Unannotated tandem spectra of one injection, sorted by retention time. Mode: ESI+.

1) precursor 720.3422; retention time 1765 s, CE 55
strong (>30%): 53.312 58.965 81.501 106.370 109.726 118.702 126.621 319.634

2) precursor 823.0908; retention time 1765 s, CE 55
strong (>30%): 87.206 100.870 104.657 107.766 771.764

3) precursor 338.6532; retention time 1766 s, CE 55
strong (>30%): 63.197 83.768 241.626 279.814 322.351

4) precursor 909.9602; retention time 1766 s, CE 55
strong (>30%): 167.057 179.150 419.986 502.584 540.920 702.540

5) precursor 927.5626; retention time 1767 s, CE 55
strong (>30%): 123.017 285.889 353.422 491.126

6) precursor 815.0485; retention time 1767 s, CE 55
strong (>30%): 58.042 63.043 241.278 254.186 676.844

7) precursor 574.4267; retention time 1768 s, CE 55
strong (>30%): 84.113 244.949 441.318 477.585

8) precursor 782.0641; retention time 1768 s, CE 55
strong (>30%): 59.212 61.853 78.643 94.490 117.540 128.815 199.594 227.572 234.948 575.684

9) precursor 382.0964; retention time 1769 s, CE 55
strong (>30%): 57.898 65.011 67.078 69.019 110.094 180.991 328.770

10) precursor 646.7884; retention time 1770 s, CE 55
strong (>30%): 57.501 61.858 69.193 93.648 151.207 156.753 193.511

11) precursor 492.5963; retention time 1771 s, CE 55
strong (>30%): 79.934 158.027 160.994 411.665

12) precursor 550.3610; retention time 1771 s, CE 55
strong (>30%): 52.987 95.019 348.118 466.911

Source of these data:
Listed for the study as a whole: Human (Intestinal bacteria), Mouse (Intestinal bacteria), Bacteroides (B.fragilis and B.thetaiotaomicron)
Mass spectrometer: Thermo Q-Exactive HF
Treatment: 13C-labelled inulin tracer
Method: Fmoc-derivatization-LC-HRMS
Material: culture medium supernatant
Time: 24 h
Data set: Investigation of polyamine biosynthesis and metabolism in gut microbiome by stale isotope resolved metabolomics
